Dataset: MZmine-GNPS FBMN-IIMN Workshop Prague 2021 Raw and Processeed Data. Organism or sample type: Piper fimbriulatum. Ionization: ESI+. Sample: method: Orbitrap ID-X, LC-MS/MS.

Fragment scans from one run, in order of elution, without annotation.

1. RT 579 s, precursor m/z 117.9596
58.065; 100 | 59.073; 67 | 76.933; 5

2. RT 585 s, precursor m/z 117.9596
58.065; 100 | 59.073; 67 | 76.933; 5

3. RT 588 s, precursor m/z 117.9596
58.065; 100 | 59.073; 67 | 76.933; 5

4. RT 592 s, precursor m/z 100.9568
59.060; 100 | 60.045; 13 | 58.029; 7

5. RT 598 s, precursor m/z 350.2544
133.104; 100 | 115.093; 73 | 105.073; 50 | 143.088; 38 | 171.120; 36 | 135.083; 21 |
87.062; 18 | 109.031; 17 | 91.021; 11 | 89.060; 9 | 156.120; 6 | 107.052; 6 |
117.073; 5 | 128.090; 4

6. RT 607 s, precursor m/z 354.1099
135.044; 100 | 136.050; 18 | 131.049; 17 | 173.059; 16 | 149.023; 16 | 148.052; 12 |
161.060; 6 | 160.052; 5 | 103.054; 4

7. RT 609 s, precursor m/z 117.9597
58.065; 100 | 59.073; 66 | 76.933; 4

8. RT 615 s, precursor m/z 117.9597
58.065; 100 | 59.073; 69 | 76.933; 5

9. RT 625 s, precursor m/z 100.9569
59.060; 100 | 60.044; 10 | 58.029; 6

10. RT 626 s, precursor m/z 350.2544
133.104; 100 | 115.094; 74 | 105.073; 50 | 143.088; 37 | 171.120; 36 | 109.031; 21 |
135.083; 20 | 87.062; 19 | 91.021; 10 | 107.052; 9 | 156.120; 8 | 117.073; 5 |
75.026; 4

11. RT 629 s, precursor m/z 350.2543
133.104; 100 | 105.073; 45 | 143.088; 26 | 171.120; 24 | 135.083; 18 | 109.031; 15 |
115.093; 14 | 107.052; 8 | 156.120; 8

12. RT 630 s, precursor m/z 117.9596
58.065; 100 | 59.073; 66 | 76.933; 5

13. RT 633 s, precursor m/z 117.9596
58.065; 100 | 59.073; 64 | 76.933; 5

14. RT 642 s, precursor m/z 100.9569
59.060; 100 | 60.044; 11 | 59.032; 6 | 58.028; 5

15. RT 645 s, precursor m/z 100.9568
59.060; 100 | 60.044; 10 | 58.028; 5 | 59.032; 4

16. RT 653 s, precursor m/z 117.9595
58.065; 100 | 59.073; 66 | 76.933; 6

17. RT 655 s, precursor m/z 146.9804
64.927; 100 | 105.953; 16 | 123.964; 10 | 79.054; 8

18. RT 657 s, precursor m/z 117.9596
58.065; 100 | 59.073; 67 | 76.933; 5

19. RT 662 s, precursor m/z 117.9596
58.065; 100 | 59.073; 67 | 76.933; 6

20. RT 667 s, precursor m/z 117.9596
58.065; 100 | 59.073; 66 | 76.933; 6

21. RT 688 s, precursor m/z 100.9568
59.060; 100 | 60.044; 11 | 58.029; 5

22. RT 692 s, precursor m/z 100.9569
59.060; 100 | 60.044; 12

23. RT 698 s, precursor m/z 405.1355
115.964; 100 | 145.015; 18 | 128.000; 12 | 213.931; 11 | 155.036; 11 | 143.000; 11 |
155.995; 9 | 133.974; 8 | 211.099; 5 | 125.984; 5 | 181.052; 4 | 131.000; 4 |
173.047; 4

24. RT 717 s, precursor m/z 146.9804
64.927; 100 | 105.953; 16 | 123.964; 10 | 79.054; 6

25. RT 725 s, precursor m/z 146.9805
64.927; 100 | 105.953; 15 | 123.964; 10 | 79.054; 6

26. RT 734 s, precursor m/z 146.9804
64.927; 100 | 105.953; 16 | 123.964; 9 | 79.054; 5

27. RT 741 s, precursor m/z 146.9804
64.927; 100 | 105.954; 15 | 123.965; 10 | 79.054; 5

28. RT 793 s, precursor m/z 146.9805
64.927; 100 | 123.964; 15 | 105.953; 10

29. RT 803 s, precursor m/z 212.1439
212.143; 100 | 110.060; 16 | 119.957; 12 | 124.075; 12 | 196.112; 12 | 79.054; 8 |
53.939; 6 | 119.085; 5

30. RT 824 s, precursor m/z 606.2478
547.237; 100 | 473.200; 40 | 474.208; 13 | 606.249; 11 | 533.221; 10 | 547.325; 7 |
475.212; 7 | 531.205; 6 | 546.228; 6 | 519.238; 6 | 505.229; 5 | 563.232; 5 |
445.198; 5 | 441.168; 4

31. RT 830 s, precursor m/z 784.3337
184.073; 100 | 617.240; 29 | 677.261; 24 | 575.262; 19 | 725.323; 17 | 549.247; 10 |
500.182; 10 | 591.257; 9 | 515.202; 9 | 645.233; 8 | 619.256; 8 | 516.212; 8 |
651.282; 8 | 784.335; 7 | 635.288; 7 | 458.210; 7 | 351.132; 6 | 550.218; 6 |
622.282; 5 | 456.196; 5 | 752.312; 5 | 347.125; 5

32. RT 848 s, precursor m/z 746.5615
89.061; 100 | 133.088; 46 | 87.045; 14 | 177.115; 5

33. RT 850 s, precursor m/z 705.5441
89.061; 100 | 133.088; 33 | 90.064; 27 | 134.090; 11 | 91.065; 10 | 87.045; 9 |
135.093; 8 | 261.325; 8 | 471.237; 7 | 232.068; 6 | 126.109; 5

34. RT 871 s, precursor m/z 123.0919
123.091; 100 | 82.065; 31 | 80.057; 6 | 56.965; 4 | 55.054; 4 | 79.054; 4 |
67.041; 3 | 80.049; 2 | 65.038; 2 | 108.076; 2 | 81.070; 2 | 67.054; 2 |
53.038; 1 | 107.068; 1 | 108.068; 1

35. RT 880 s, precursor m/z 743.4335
743.444; 100 | 519.301; 95 | 465.216; 69 | 335.262; 9 | 95.086; 9 | 247.133; 7 |
339.791; 6 | 264.122; 6 | 97.029; 6 | 359.234; 6 | 243.086; 6 | 100.953; 5 |
278.967; 5

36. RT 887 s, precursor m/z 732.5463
89.061; 100 | 133.088; 39 | 87.045; 12 | 184.075; 8

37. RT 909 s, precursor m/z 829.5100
519.293; 100 | 829.505; 74 | 551.281; 53 | 333.203; 21 | 194.013; 6 | 140.004; 6 |
159.864; 5 | 121.943; 5 | 171.031; 5

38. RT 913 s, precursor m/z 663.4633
663.468; 100 | 495.269; 41 | 439.206; 22 | 383.143; 7 | 551.330; 6 | 448.184; 3

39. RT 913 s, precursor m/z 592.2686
459.217; 100 | 533.254; 83 | 460.224; 25 | 592.266; 22 | 519.238; 17 | 492.251; 9 |
461.233; 9 | 504.247; 8 | 532.245; 8 | 577.244; 7 | 491.243; 7 | 517.221; 6 |
505.227; 5 | 560.239; 4

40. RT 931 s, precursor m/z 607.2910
607.291; 100 | 533.254; 89 | 535.270; 46 | 460.223; 10 | 447.213; 6 | 461.231; 6 |
534.258; 5 | 505.221; 4

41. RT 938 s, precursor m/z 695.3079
608.298; 100 | 507.238; 53 | 579.265; 34 | 589.244; 30 | 635.285; 26 | 593.274; 25 |
607.284; 22 | 606.247; 20 | 535.269; 15 | 561.246; 11 | 462.240; 11 | 515.208; 9 |
517.224; 9 | 621.270; 8 | 516.214; 8 | 649.264; 8 | 590.253; 7 | 479.208; 7 |
442.177; 6 | 580.287; 6 | 562.255; 6 | 505.188; 5

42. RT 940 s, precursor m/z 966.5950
237.112; 100 | 209.117; 47 | 219.174; 14 | 293.176; 14 | 181.050; 8 | 686.384; 4 |
163.112; 4

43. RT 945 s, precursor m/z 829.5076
519.293; 100 | 743.433; 43 | 783.464; 39 | 829.506; 36 | 551.280; 19 | 703.400; 17 |
465.211; 15 | 333.203; 13 | 505.242; 11 | 701.423; 7 | 243.084; 6 | 520.291; 6 |
250.263; 5 | 521.300; 5 | 269.094; 5 | 127.039; 4 | 244.775; 4

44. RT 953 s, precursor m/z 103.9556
60.080; 100 | 62.929; 47 | 58.065; 27 | 64.916; 5

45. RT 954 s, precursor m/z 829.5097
521.308; 100 | 829.507; 82 | 549.266; 36 | 331.186; 11 | 337.276; 10 | 551.290; 8 |
519.295; 7 | 585.216; 6 | 335.781; 5 | 181.207; 5 | 318.774; 5 | 243.083; 4

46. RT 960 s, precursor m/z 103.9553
60.080; 100 | 62.929; 38 | 58.065; 27

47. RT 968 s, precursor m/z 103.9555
60.080; 100 | 62.929; 27 | 58.065; 25

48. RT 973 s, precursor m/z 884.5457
545.217; 100 | 547.233; 69 | 533.217; 49 | 605.239; 48 | 606.246; 34 | 473.196; 26 |
474.205; 20 | 517.221; 15 | 546.224; 10 | 574.221; 9 | 506.229; 8 | 534.226; 6 |
530.232; 5 | 500.219; 5 | 475.213; 4

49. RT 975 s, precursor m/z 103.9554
60.081; 100 | 62.929; 23 | 58.065; 19

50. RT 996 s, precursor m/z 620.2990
459.218; 100 | 561.285; 75 | 519.240; 63 | 588.273; 15 | 620.302; 13 | 461.233; 12 |
460.227; 11 | 560.277; 10 | 605.272; 8 | 81.070; 7 | 542.547; 5 | 342.309; 5 |
341.303; 4

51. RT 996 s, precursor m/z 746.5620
89.061; 100 | 133.088; 49 | 87.045; 12 | 177.115; 6

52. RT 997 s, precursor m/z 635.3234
561.285; 100 | 635.321; 59 | 563.301; 21 | 460.223; 12 | 461.233; 10 | 562.288; 9 |
533.255; 7 | 607.294; 6 | 589.278; 5 | 473.232; 5

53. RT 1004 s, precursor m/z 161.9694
146.096; 100 | 147.104; 66 | 123.847; 32 | 86.088; 29

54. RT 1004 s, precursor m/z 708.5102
496.279; 100 | 552.344; 46 | 495.277; 45 | 440.216; 26 | 89.061; 19 | 439.214; 18 |
551.338; 17 | 133.089; 12 | 89.055; 8 | 608.396; 8 | 144.114; 4

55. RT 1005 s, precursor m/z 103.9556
60.080; 100 | 58.065; 25 | 62.929; 19 | 59.073; 5

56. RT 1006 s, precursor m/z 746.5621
89.061; 100 | 133.088; 48 | 87.045; 14 | 177.114; 6

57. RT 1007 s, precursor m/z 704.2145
285.015; 100 | 91.058; 88 | 299.067; 77 | 361.032; 76 | 357.073; 69 | 359.033; 68 |
287.012; 63 | 355.075; 56 | 223.067; 55 | 149.047; 50 | 301.064; 48 | 225.046; 47 |
286.015; 40 | 356.076; 40 | 360.035; 37 | 281.056; 32 | 300.068; 29 | 268.983; 27 |
343.021; 23 | 283.054; 23 | 167.058; 23 | 270.981; 21

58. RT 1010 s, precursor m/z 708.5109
495.273; 100 | 551.338; 35 | 439.210; 29 | 89.061; 11 | 708.503; 8 | 133.088; 7 |
607.399; 7 | 383.148; 6

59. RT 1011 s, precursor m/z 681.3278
593.274; 100 | 503.242; 44 | 549.284; 36 | 496.267; 17 | 575.264; 11 | 504.245; 10 |
635.284; 6 | 607.289; 5 | 552.331; 5 | 622.311; 5 | 492.207; 5

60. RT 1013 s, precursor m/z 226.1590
117.979; 100 | 226.159; 79 | 98.961; 77 | 99.969; 62 | 116.972; 62 | 115.964; 24 |
114.956; 23 | 139.988; 16 | 124.075; 10 | 140.995; 9 | 57.935; 9 | 126.967; 7 |
84.945; 7 | 75.945; 7 | 143.958; 5 | 79.054; 5 | 127.975; 4 | 106.065; 4 |
58.942; 4 | 119.085; 4

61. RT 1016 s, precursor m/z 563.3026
563.300; 100 | 462.235; 64 | 461.233; 15 | 535.293; 14 | 435.254; 11 | 434.241; 9 |
447.218; 7 | 517.258; 5 | 548.275; 4 | 448.217; 3

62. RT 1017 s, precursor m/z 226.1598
226.161; 100 | 117.980; 97 | 98.962; 75 | 99.969; 64 | 116.972; 61 | 114.957; 27 |
115.964; 25 | 139.989; 22 | 124.076; 13 | 57.935; 9 | 75.946; 8 | 106.066; 7 |
84.946; 6 | 161.970; 6 | 132.968; 6 | 126.968; 5 | 188.952; 5 | 58.943; 5 |
76.104; 4

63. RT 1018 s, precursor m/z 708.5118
495.277; 100 | 551.340; 39 | 439.213; 28 | 708.509; 16 | 89.061; 7 | 607.405; 6 |
383.149; 6 | 495.189; 5 | 133.089; 4
